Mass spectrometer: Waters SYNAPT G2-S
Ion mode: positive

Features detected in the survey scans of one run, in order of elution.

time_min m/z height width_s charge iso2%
1.38 143.9505 8.2e2 20 - -
1.38 189.0079 6.0e2 40 - -
1.38 241.1560 4.9e2 23 - -
1.38 193.9317 4.7e2 20 - -
1.38 163.9692 4.2e2 40 - -
1.38 140.9868 4.1e2 40 - -
1.38 114.9482 3.9e2 28 - -
1.46 157.9661 2.6e3 20 - -
1.46 175.0467 2.3e3 15 - -
1.46 113.9763 1.4e3 23 - -
1.46 247.0479 1.3e3 12 - -
1.46 143.0014 1.1e3 28 - -
1.46 215.9710 1.0e3 43 - -
1.46 131.9504 9.9e2 28 - -
1.46 235.9427 8.6e2 28 - -
1.46 253.9541 6.8e2 28 - -
1.46 381.0784 5.1e2 36 - -
1.46 100.9319 3.6e2 32 - -
1.46 220.1112 3.4e2 28 - -
1.52 156.0191 2.3e3 16 - -
1.52 208.9747 1.9e3 16 - -
1.52 120.0190 1.6e3 20 - -
1.52 267.9880 1.5e3 15 - -
1.52 368.0040 1.5e3 16 - -
1.52 284.0984 1.5e3 12 - -
1.52 154.0492 1.1e3 32 - -
1.52 193.0025 1.1e3 16 - -
1.52 400.0291 1.1e3 16 - -
1.52 250.9854 1.1e3 28 - -
1.52 275.9925 8.9e2 28 - -
1.52 276.1415 8.8e2 23 - -
1.52 235.0123 8.1e2 20 - -
1.52 122.0237 7.1e2 20 - -
1.52 247.9983 5.9e2 15 - -
1.52 261.9767 5.0e2 12 - -
1.52 279.0394 4.9e2 15 - -
1.52 101.9398 4.6e2 48 - -
1.52 140.0378 2.9e2 23 - -
1.52 168.9250 2.6e2 25 - -
1.52 137.3339 2.3e2 15 - -
1.57 306.0797 1.7e3 20 - -
1.57 353.0382 1.1e3 15 - -
1.57 173.9608 6.9e2 52 - -
1.57 186.1042 5.0e2 45 - -
1.57 226.9402 4.1e2 23 - -
1.57 274.9200 3.1e2 33 - -
1.57 192.9290 2.3e2 28 - -
1.65 179.9165 1.0e3 94 - -
1.65 138.9898 4.3e2 60 - -
1.65 145.9655 2.2e2 41 - -
1.71 192.9481 1.7e3 52 - -
1.71 209.9434 7.3e2 20 - -
1.71 149.9064 7.1e2 82 - -
1.71 275.5673 5.1e2 20 - -
1.71 218.8665 3.6e2 36 - -
1.71 237.9356 3.0e2 40 - -
1.79 132.0800 1.8e3 25 - -
1.79 126.9721 1.4e3 48 - -
1.79 145.0316 1.1e3 16 - -
1.79 124.9562 5.0e2 32 - -
1.79 255.8779 4.7e2 23 - -
1.79 213.9222 4.6e2 40 - -
1.79 138.9636 4.4e2 32 - -
1.79 247.8891 4.3e2 20 - -
1.79 152.9219 3.5e2 32 - -
1.79 243.0438 2.9e2 52 - -
1.79 201.8864 2.8e2 41 - -
1.85 209.9277 1.7e3 28 - -
1.85 310.1752 1.1e3 16 - -
1.85 150.9144 9.4e2 190 - -
1.85 270.9069 5.9e2 20 - -
1.85 137.9638 3.8e2 53 - -
1.93 257.1126 1.9e3 20 - -
1.93 136.0755 1.6e3 15 - -
1.93 231.0845 1.0e3 23 - -
1.93 199.0212 8.3e2 37 - -
1.93 114.9646 3.5e2 20 - -
1.99 184.0278 1.3e3 20 - -
1.99 168.0627 6.3e2 15 - -
2.04 193.9294 1.4e3 24 - -
2.04 213.1230 5.3e2 44 - -
2.13 231.1191 2.3e3 20 - -
2.13 145.0486 5.7e2 22 - -
2.13 187.1073 4.8e2 17 - -
2.18 332.2052 1.9e3 17 - -
2.18 250.1535 1.5e3 17 - -
2.18 407.2269 1.5e3 20 - -
2.18 312.0387 1.2e3 29 - -
2.18 336.0703 1.2e3 17 - -
2.18 223.4861 1.2e3 12 - -
2.18 152.9868 5.4e2 37 - -
2.18 133.9112 3.6e2 70 - -
2.27 102.0911 1.2e3 22 - -
2.27 221.1374 1.1e3 17 - -
2.27 672.3529 1.0e3 25 - -
2.27 123.1170 8.2e2 29 - -
2.32 546.2848 7.9e2 15 - -
2.32 270.9096 6.5e2 29 - -
2.32 187.1255 4.2e2 215 - -
2.41 497.2546 2.1e3 15 - -
2.41 213.1093 1.6e3 15 - -
2.41 204.0603 1.5e3 20 - -
2.41 285.1223 1.4e3 15 - -
2.41 113.9856 5.2e2 15 - -
2.41 220.1111 4.8e2 60 - -
2.41 361.2723 4.5e2 65 - -
2.46 171.0986 1.3e3 20 - -
2.46 209.9402 6.1e2 69 - -
2.46 199.1797 5.0e2 85 - -
2.46 133.0625 4.3e2 74 - -
2.52 302.1951 2.0e3 41 - -
2.52 347.1656 1.8e3 37 - -
2.52 541.2800 1.5e3 29 - -
2.52 391.1934 1.3e3 29 - -
2.52 109.1007 7.5e2 17 - -
2.52 239.0881 4.3e2 32 - -
2.52 113.9401 3.5e2 184 - -
2.52 434.2812 2.8e2 25 - -
2.60 251.1252 9.7e2 25 - -
2.60 156.8893 6.6e2 29 - -
2.66 342.2364 5.9e2 17 - -
2.66 357.8392 3.3e2 28 - -
2.74 539.2631 1.9e3 17 - -
2.74 585.3089 1.4e3 12 1 -
2.74 391.1907 1.2e3 32 - -
2.74 174.1273 3.0e2 33 - -
2.80 138.9886 6.1e2 21 - -
2.80 570.2829 6.0e2 28 - -
2.80 241.8838 5.4e2 28 - -
2.80 405.2231 2.6e2 25 - -
2.80 484.1136 2.2e2 52 - -
2.88 435.2174 1.7e3 20 - -
2.88 629.3324 9.7e2 15 1 -
2.88 179.9898 5.3e2 80 - -
2.88 193.9324 4.0e2 24 - -
2.88 282.2217 3.8e2 53 - -
2.88 243.8826 3.5e2 28 - -
2.88 271.1126 2.9e2 28 - -
2.94 303.1773 9.4e2 15 - -
2.94 197.9089 4.6e2 40 - -
2.94 307.8594 3.3e2 60 - -
2.94 165.0466 3.2e2 57 - -
2.94 711.9014 3.0e2 24 - -
2.94 108.9616 2.8e2 141 - -
3.00 416.2261 1.5e3 20 - -
3.00 279.0937 1.1e3 190 - -
3.00 202.1075 1.0e3 25 - -
3.00 329.1539 5.3e2 28 - -
3.00 269.9178 3.5e2 33 - -
3.00 439.2897 2.9e2 20 - -
3.00 119.0867 2.6e2 57 - -
3.08 427.5970 1.5e3 13 - -
3.08 207.0993 1.2e3 24 - -
3.08 348.1741 1.1e3 24 - -
3.08 267.1684 8.5e2 21 - -
3.08 320.6988 7.6e2 17 - -
3.08 459.2693 7.5e2 24 - -
3.08 267.4196 5.4e2 17 - -
3.08 636.3759 3.5e2 28 - -
3.08 216.9332 3.3e2 45 - -
3.13 370.1912 6.5e2 25 - -
3.13 140.9923 3.9e2 50 - -
3.13 288.9181 3.6e2 48 - -
3.13 221.1605 1.8e2 21 - -
3.21 437.2335 2.0e3 28 - -
3.21 479.2451 1.5e3 28 - -
3.21 220.1121 4.6e2 88 - -
3.21 128.9712 2.4e2 20 - -
3.27 347.2033 1.1e3 17 - -
3.27 221.0737 9.5e2 20 - -
3.27 173.9300 4.1e2 146 - -
3.27 496.2684 2.2e2 40 - -
3.35 269.9103 1.2e3 130 - -
3.35 370.1854 1.1e3 15 - -
3.35 523.2706 9.4e2 28 - -
3.35 627.3107 7.6e2 28 - -
3.35 381.0790 4.6e2 85 - -
3.35 161.0958 3.4e2 88 - -
3.41 525.2818 2.1e3 17 - -
3.41 391.7439 8.1e2 56 - -
3.41 168.9191 4.6e2 65 - -
3.47 329.1855 2.7e3 12 - -
3.47 414.2689 8.2e2 108 - -
3.47 271.1507 7.8e2 25 - -
3.47 465.2643 6.6e2 23 - -
3.47 503.2991 5.6e2 33 - -
3.47 393.2034 4.9e2 36 - -
3.47 459.2779 4.7e2 36 - -
3.47 521.9862 4.7e2 32 - -
3.47 193.9472 3.0e2 85 - -
3.47 109.1009 2.9e2 23 - -
3.47 536.3398 2.9e2 23 - -
3.47 248.9038 2.4e2 17 - -
3.47 782.4807 2.4e2 17 - -
3.55 110.9757 5.3e2 28 - -
3.55 391.9953 5.2e2 43 - -
3.55 782.5635 3.6e2 65 - -
3.55 168.9253 2.5e2 20 - -
3.60 111.9682 7.0e2 109 - -
3.60 392.1972 5.2e2 25 - -
